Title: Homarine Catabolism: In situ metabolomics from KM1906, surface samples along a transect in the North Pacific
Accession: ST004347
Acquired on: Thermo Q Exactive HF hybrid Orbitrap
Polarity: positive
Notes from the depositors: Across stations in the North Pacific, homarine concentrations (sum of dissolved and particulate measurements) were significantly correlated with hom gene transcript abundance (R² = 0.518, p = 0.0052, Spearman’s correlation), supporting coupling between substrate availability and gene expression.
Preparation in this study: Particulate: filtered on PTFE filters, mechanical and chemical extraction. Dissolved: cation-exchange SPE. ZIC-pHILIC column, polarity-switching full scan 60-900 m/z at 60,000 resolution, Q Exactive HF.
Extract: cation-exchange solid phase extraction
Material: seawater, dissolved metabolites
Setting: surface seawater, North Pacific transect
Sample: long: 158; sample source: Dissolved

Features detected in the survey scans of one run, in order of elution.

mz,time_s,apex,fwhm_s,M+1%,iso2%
108.045,1111,2.6e4,11,-,-
110.060,1111,2.4e4,36,-,-
473.898,1111,2.2e4,19,-,-
135.067,1111,1.9e4,41,-,-
600.850,1111,1.9e4,52,-,-
85.051,1112,6.4e4,14,-,-
120.056,1112,6.0e4,13,-,-
123.056,1112,4.3e4,14,-,-
69.045,1112,4.0e4,23,-,-
106.066,1112,2.3e4,15,-,-
97.051,1112,2.2e4,23,-,-
213.077,1112,2.1e4,36,-,-
185.154,1112,2.1e4,28,-,-
105.070,1112,1.8e4,38,-,-
73.085,1112,1.7e4,11,-,-
84.045,1112,1.7e4,31,-,-
297.961,1112,1.7e4,7,-,-
109.076,1112,1.5e4,36,-,-
165.091,1112,1.5e4,7,-,-
86.097,1113,2.3e4,10,-,-
120.081,1113,2.1e4,6,-,-
124.040,1113,1.8e4,38,-,-
476.891,1113,1.6e4,32,-,-
96.056,1114,6.1e4,19,-,-
144.081,1114,2.5e4,28,-,-
552.872,1114,2.4e4,51,-,-
140.082,1114,2.4e4,98,-,-
107.061,1114,2.3e4,7,-,-
249.185,1114,1.5e4,50,-,-
170.118,1114,1.4e4,15,-,-
70.041,1115,2.5e4,18,-,-
323.910,1115,2.2e4,71,-,-
124.041,1115,2.2e4,30,-,-
333.056,1115,2.1e4,77,-,-
261.143,1115,1.9e4,46,-,-
537.166,1115,1.8e4,12,-,-
84.081,1115,1.7e4,14,-,-
308.886,1115,1.6e4,15,-,-
226.937,1115,1.4e4,18,-,-
362.929,1116,2.1e4,151,-,-
